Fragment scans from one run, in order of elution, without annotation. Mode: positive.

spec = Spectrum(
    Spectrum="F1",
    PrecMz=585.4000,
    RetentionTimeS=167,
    peak_list=[(84.0797, 24), (102.0924, 22), (177.0527, 32), (202.1014, 13), (284.1861, 100), (285.1870, 23), (332.2600, 12), (345.2423, 16), (356.0246, 12), (385.2584, 42), (385.2810, 67), (385.3624, 14), (402.2071, 57), (402.2236, 33), (408.0453, 15), (411.0298, 21), (417.0738, 19), (424.5114, 18), (438.8844, 16), (467.3414, 30), (479.9055, 13), (500.1424, 14)]
)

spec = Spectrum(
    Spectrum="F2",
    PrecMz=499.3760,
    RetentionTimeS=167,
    peak_list=[(95.0720, 6), (102.0933, 5), (116.1074, 8), (148.9936, 4), (186.0887, 4), (257.9998, 4), (269.9819, 13), (270.9852, 4), (298.1976, 13), (311.1216, 9), (316.2119, 6), (340.0155, 5), (340.0744, 5), (348.2162, 8), (356.0510, 5), (370.3806, 5), (413.0210, 6), (413.0396, 4), (444.0023, 4), (453.1209, 9), (459.0473, 4), (499.3785, 100)]
)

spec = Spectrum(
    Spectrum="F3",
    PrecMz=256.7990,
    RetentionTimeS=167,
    peak_list=[(102.0919, 100), (123.1157, 43), (129.0467, 16), (129.9991, 16), (135.0041, 26), (176.9682, 27), (184.0502, 16), (196.0571, 35), (202.1027, 22), (202.1115, 21), (213.0757, 55), (213.0887, 50), (214.0736, 22), (215.0890, 19), (218.0162, 40), (218.0292, 25), (218.0472, 16), (231.0889, 61), (239.0817, 21), (241.0684, 40), (241.0814, 56), (242.0559, 20)]
)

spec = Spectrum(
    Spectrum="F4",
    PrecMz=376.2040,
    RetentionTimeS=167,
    peak_list=[(116.1088, 42), (123.1179, 22), (143.0262, 12), (202.9262, 25), (205.9990, 22), (215.8770, 11), (241.0769, 93), (259.0100, 23), (259.0873, 100), (265.0310, 16), (275.1164, 19), (285.0829, 13), (289.0343, 16), (291.0330, 24), (307.1153, 17), (317.1223, 18), (332.0853, 12), (335.1044, 30), (337.0949, 15), (337.9738, 98), (357.1294, 12), (361.1291, 34)]
)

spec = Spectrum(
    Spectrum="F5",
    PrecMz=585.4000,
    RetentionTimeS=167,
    peak_list=[(276.0201, 38), (284.1764, 61), (285.1901, 64), (312.9478, 33), (341.0950, 47), (372.1883, 33), (373.1425, 33), (385.2778, 46), (389.1248, 100), (390.1426, 45), (397.2568, 44), (416.0329, 34), (444.3659, 64), (463.1504, 43), (466.3003, 35), (472.1246, 76), (478.0964, 39), (493.9080, 94), (528.0246, 40), (529.1086, 35), (569.1846, 78), (570.3284, 56)]
)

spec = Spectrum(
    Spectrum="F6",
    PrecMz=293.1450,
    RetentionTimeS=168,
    peak_list=[(113.9846, 16), (162.0088, 18), (166.9552, 19), (168.9722, 57), (169.9777, 100), (170.9804, 23), (176.0801, 16), (178.9734, 16), (189.9234, 14), (202.1019, 23), (202.1132, 19), (207.9890, 25), (209.0414, 14), (211.9805, 29), (212.9538, 28), (213.9689, 92), (245.0980, 15), (251.0445, 30), (252.0333, 20), (255.0837, 33), (256.0984, 15), (257.1097, 20)]
)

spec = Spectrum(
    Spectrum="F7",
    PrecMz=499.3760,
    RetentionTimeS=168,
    peak_list=[(116.1061, 12), (168.0345, 5), (172.9562, 10), (174.0564, 4), (239.0310, 4), (289.0370, 5), (302.1994, 9), (311.1152, 11), (311.1365, 4), (322.0346, 4), (329.1320, 7), (332.2590, 4), (332.3182, 5), (382.0321, 5), (394.0685, 5), (406.8640, 5), (425.1111, 5), (426.0047, 5), (439.9242, 8), (461.1500, 4), (481.2199, 4), (499.3727, 100)]
)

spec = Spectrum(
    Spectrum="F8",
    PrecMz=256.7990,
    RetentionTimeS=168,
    peak_list=[(102.0938, 33), (123.1163, 23), (124.0921, 20), (157.0123, 25), (169.0959, 23), (174.0236, 16), (193.1372, 16), (196.0537, 17), (196.0889, 16), (199.1066, 20), (200.0520, 16), (202.1117, 34), (213.0823, 100), (215.0474, 17), (215.0856, 24), (217.0730, 15), (218.0182, 50), (231.0860, 18), (238.0336, 16), (241.0755, 81), (242.0730, 20), (242.0967, 16)]
)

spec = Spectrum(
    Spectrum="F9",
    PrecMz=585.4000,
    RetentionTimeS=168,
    peak_list=[(110.1000, 48), (184.1777, 44), (225.0174, 52), (284.1833, 96), (289.0361, 56), (311.9814, 42), (360.9675, 51), (364.1133, 55), (377.1313, 44), (378.1391, 37), (385.0656, 47), (386.8954, 46), (396.1364, 45), (436.0760, 46), (436.7040, 100), (440.3976, 38), (463.2029, 41), (468.9627, 38), (494.9633, 48), (504.9991, 40), (511.0969, 54), (568.3699, 70)]
)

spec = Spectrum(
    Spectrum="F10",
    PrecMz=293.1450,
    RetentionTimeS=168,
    peak_list=[(102.0935, 43), (136.0617, 47), (157.0740, 55), (167.0127, 56), (169.9776, 99), (181.0458, 60), (192.9540, 35), (202.1103, 92), (204.9503, 52), (208.9920, 50), (209.0373, 60), (211.0059, 42), (212.9592, 55), (213.9602, 100), (213.9757, 48), (222.9617, 43), (251.0536, 77), (251.9070, 37), (253.0181, 53), (253.0348, 53), (254.0433, 45), (255.0428, 93)]
)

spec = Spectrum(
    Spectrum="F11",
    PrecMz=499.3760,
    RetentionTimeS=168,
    peak_list=[(184.1575, 10), (270.0026, 7), (293.9698, 6), (301.0748, 8), (302.2025, 5), (303.0979, 9), (311.1197, 16), (336.1059, 6), (346.2145, 5), (369.8805, 5), (383.1927, 5), (389.0548, 6), (394.9170, 8), (395.0370, 5), (421.0136, 5), (432.0556, 10), (441.0273, 8), (450.9822, 11), (458.1330, 8), (469.1595, 5), (484.1322, 8), (499.3760, 100)]
)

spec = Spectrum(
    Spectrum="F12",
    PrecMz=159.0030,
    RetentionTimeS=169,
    peak_list=[(89.0369, 23), (91.0577, 18), (94.0604, 17), (99.0438, 11), (100.0367, 18), (104.0586, 14), (105.0668, 12), (107.0460, 13), (115.0559, 19), (116.0475, 27), (117.0567, 21), (119.0475, 15), (130.0636, 100), (131.0582, 18), (131.0883, 11), (132.0520, 22), (132.0816, 18), (141.0720, 29), (142.9006, 9), (143.0697, 12), (145.0670, 9), (145.0791, 16)]
)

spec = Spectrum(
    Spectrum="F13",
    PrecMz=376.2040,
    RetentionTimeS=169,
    peak_list=[(116.1095, 55), (194.0321, 37), (208.0101, 33), (225.0361, 29), (242.9996, 28), (251.0030, 33), (268.0095, 32), (273.0826, 30), (303.0844, 81), (319.0785, 36), (320.1069, 38), (321.2043, 28), (331.0879, 100), (331.1046, 44), (333.0770, 31), (334.1369, 82), (335.1147, 28), (336.1230, 49), (337.9725, 37), (344.1030, 30), (357.0783, 49), (357.1163, 36)]
)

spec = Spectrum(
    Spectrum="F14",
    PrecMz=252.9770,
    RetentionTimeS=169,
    peak_list=[(74.9566, 15), (102.0916, 27), (123.1151, 19), (133.8539, 15), (137.0074, 27), (167.0197, 22), (167.0362, 19), (168.0244, 17), (169.0072, 64), (173.0565, 28), (183.9355, 19), (197.0376, 24), (211.0308, 15), (211.0596, 35), (212.9865, 25), (212.9984, 100), (213.0348, 34), (213.9545, 19), (215.0437, 20), (218.7466, 17), (232.9861, 19), (235.1065, 20)]
)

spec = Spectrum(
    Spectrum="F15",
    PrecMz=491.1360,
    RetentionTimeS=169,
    peak_list=[(227.0530, 48), (228.0567, 9), (229.0589, 2), (245.0603, 6), (246.0664, 2), (287.0743, 44), (288.0811, 4), (381.4406, 2), (389.0104, 3), (406.0880, 4), (428.0989, 3), (449.7287, 2), (491.1349, 100)]
)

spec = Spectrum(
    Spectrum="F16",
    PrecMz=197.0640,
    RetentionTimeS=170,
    peak_list=[(60.9871, 6), (72.9373, 11), (78.9960, 6), (85.0366, 5), (88.9816, 7), (106.9921, 33), (111.0400, 9), (113.1067, 15), (113.9651, 25), (116.9768, 100), (141.1037, 7), (150.0446, 11), (155.0278, 32), (158.0030, 46), (169.1306, 11), (169.1410, 9), (170.0446, 6), (172.0425, 7), (173.0413, 9), (176.0992, 8), (182.0650, 6), (197.0610, 11)]
)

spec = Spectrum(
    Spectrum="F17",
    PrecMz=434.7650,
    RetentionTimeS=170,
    peak_list=[(67.0560, 20), (102.0909, 62), (103.0963, 16), (145.0500, 17), (202.1015, 32), (202.1124, 45), (234.1754, 31), (245.0070, 16), (245.0780, 17), (277.0884, 29), (284.1834, 37), (292.0497, 17), (329.0900, 23), (334.7286, 100), (335.2170, 15), (377.3306, 43), (379.0157, 18), (389.0754, 26), (389.0942, 18), (393.3037, 28), (401.0778, 23), (417.0967, 19)]
)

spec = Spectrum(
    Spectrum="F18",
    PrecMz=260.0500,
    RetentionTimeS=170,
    peak_list=[(102.0945, 14), (116.1084, 17), (136.0786, 38), (157.0747, 9), (160.9651, 10), (177.0089, 9), (178.9358, 12), (180.9580, 28), (184.0567, 16), (192.0622, 11), (197.1314, 12), (200.1458, 18), (201.0337, 15), (202.1072, 11), (204.9480, 11), (217.9874, 10), (225.0335, 18), (225.1053, 12), (242.0940, 100), (243.0984, 13), (245.0959, 9), (247.0849, 15)]
)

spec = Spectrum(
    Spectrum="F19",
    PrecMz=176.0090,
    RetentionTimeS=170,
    peak_list=[(55.9368, 14), (81.0314, 29), (94.9708, 12), (96.9615, 100), (106.9887, 13), (107.0491, 12), (109.9742, 12), (117.0367, 43), (130.0635, 52), (131.0696, 24), (133.0337, 11), (133.0522, 11), (134.0626, 10), (137.9605, 12), (137.9889, 93), (145.0343, 12), (148.0632, 12), (149.0559, 10), (157.0979, 11), (158.0601, 50), (158.0704, 26), (159.0537, 12)]
)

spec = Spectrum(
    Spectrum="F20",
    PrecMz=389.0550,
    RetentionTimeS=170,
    peak_list=[(102.0883, 78), (116.1054, 100), (123.1182, 47), (149.0217, 39), (162.0009, 77), (211.0909, 91), (220.0236, 39), (225.0916, 45), (229.0915, 79), (229.1046, 47), (232.0282, 47), (233.1246, 39), (237.0412, 43), (277.9981, 51), (284.2033, 42), (300.9610, 67), (346.1262, 70), (347.0156, 49), (348.0155, 40), (352.0505, 51), (358.0002, 46), (371.0686, 70)]
)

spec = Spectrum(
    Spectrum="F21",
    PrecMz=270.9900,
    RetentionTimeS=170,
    peak_list=[(143.0246, 41), (161.0562, 39), (185.0742, 71), (188.9950, 43), (190.9766, 41), (210.0704, 41), (213.0840, 73), (215.0127, 100), (230.0608, 64), (230.0704, 41), (231.2252, 48), (231.9879, 45), (240.0847, 76), (244.0219, 77), (252.1302, 42), (253.0164, 80), (253.0520, 39), (254.0864, 41), (254.1094, 51), (255.0770, 55), (256.0850, 79), (257.1321, 80)]
)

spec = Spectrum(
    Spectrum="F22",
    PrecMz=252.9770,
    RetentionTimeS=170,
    peak_list=[(102.0921, 26), (123.1190, 14), (169.0092, 42), (170.0182, 14), (171.0500, 13), (172.0531, 15), (179.9947, 38), (193.0468, 23), (197.0431, 17), (200.0893, 26), (202.1163, 13), (211.0166, 18), (211.0577, 21), (212.9998, 100), (213.0615, 21), (213.1185, 14), (226.1027, 20), (227.0802, 23), (235.0862, 16), (236.0476, 14), (237.0227, 27), (238.0343, 16)]
)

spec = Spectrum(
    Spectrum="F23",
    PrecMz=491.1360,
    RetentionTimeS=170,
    peak_list=[(145.0094, 6), (157.0093, 5), (169.0097, 4), (199.9857, 5), (226.9608, 5), (227.0520, 50), (228.0591, 3), (229.0229, 5), (245.0638, 37), (268.9119, 4), (283.0356, 3), (287.0749, 66), (288.0800, 5), (299.0912, 6), (301.0703, 4), (315.0618, 3), (317.0854, 6), (367.0404, 4), (411.2620, 3), (421.9265, 3), (435.0507, 9), (491.1342, 100)]
)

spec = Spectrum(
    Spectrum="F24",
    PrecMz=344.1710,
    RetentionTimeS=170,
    peak_list=[(87.0463, 75), (144.1011, 54), (171.9829, 32), (173.0348, 45), (191.0817, 39), (213.0369, 36), (218.1101, 39), (247.0571, 37), (257.0397, 41), (258.9814, 32), (260.0068, 44), (262.8578, 32), (265.0303, 100), (270.1211, 41), (279.0060, 45), (290.0817, 48), (304.0175, 47), (305.0470, 42), (305.0823, 32), (327.1385, 44), (327.1705, 33), (329.1179, 34)]
)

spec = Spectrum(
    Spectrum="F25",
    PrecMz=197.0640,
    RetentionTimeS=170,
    peak_list=[(72.9379, 10), (72.9872, 9), (106.9923, 88), (113.0171, 17), (113.9648, 52), (116.9773, 100), (119.0013, 16), (137.0192, 11), (138.0910, 13), (152.1016, 17), (155.0309, 44), (157.0449, 18), (158.0038, 69), (158.0756, 9), (158.9659, 13), (165.9993, 11), (173.0016, 14), (173.0428, 11), (177.9951, 10), (178.0374, 13), (180.0678, 16), (197.0613, 11)]
)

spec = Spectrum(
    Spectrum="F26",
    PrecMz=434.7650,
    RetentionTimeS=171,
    peak_list=[(102.0868, 38), (116.1013, 68), (123.1190, 20), (145.0507, 24), (202.1081, 36), (235.9476, 30), (247.0163, 16), (257.9283, 26), (262.1910, 18), (290.1451, 19), (298.8751, 22), (306.1599, 31), (334.7275, 100), (335.2189, 19), (349.9915, 16), (355.2383, 17), (376.1692, 32), (377.0006, 23), (393.2959, 31), (394.3054, 24), (397.2628, 48), (421.1302, 19)]
)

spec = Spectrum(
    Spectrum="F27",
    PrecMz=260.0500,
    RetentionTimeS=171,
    peak_list=[(132.9987, 39), (134.0612, 66), (157.0470, 48), (164.0951, 91), (178.9767, 80), (180.9635, 63), (181.0410, 33), (197.0856, 32), (201.0326, 57), (202.1122, 63), (211.0865, 87), (218.0170, 49), (219.1094, 32), (220.9975, 82), (221.0113, 43), (233.1271, 39), (241.0260, 46), (241.0999, 64), (242.0605, 37), (242.0912, 100), (242.1041, 46), (244.1042, 40)]
)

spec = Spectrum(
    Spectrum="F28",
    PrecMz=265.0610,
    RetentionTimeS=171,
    peak_list=[(102.0854, 26), (108.0434, 30), (134.9839, 32), (136.0620, 57), (142.9659, 28), (151.0352, 32), (157.0737, 36), (160.0747, 30), (164.1044, 24), (190.0887, 27), (197.0987, 25), (204.9494, 60), (206.0406, 94), (220.1245, 26), (223.0166, 79), (223.0624, 38), (224.0462, 100), (225.0278, 47), (225.0718, 31), (227.0199, 29), (233.0498, 24), (250.0712, 40)]
)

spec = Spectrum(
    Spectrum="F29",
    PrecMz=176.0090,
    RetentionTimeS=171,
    peak_list=[(92.0457, 12), (96.9604, 100), (107.0510, 6), (109.9697, 10), (114.9751, 4), (118.0668, 9), (119.0473, 5), (120.0550, 4), (130.0651, 42), (135.0360, 14), (137.9659, 9), (137.9887, 17), (145.0380, 7), (147.0428, 5), (147.0892, 5), (148.0697, 18), (149.0767, 6), (150.0380, 8), (158.0017, 5), (158.0598, 36), (161.0145, 6), (162.0476, 7)]
)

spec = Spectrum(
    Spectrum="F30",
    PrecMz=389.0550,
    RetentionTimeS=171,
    peak_list=[(102.0924, 45), (116.1112, 29), (148.0795, 29), (202.1001, 43), (211.0815, 100), (216.0860, 61), (229.1007, 43), (275.9762, 28), (289.9160, 48), (290.0556, 29), (291.0478, 28), (301.9552, 30), (311.0663, 26), (313.1197, 38), (328.9485, 29), (330.0890, 38), (332.0738, 46), (352.0912, 26), (358.0614, 30), (365.1483, 39), (370.1280, 34), (371.1070, 55)]
)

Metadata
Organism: Lecanicillium psalliotae
Acquired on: Xevo TQ MS
Medium: oats
Strain: H35
Data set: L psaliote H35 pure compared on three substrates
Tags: Hyperparasite fungi
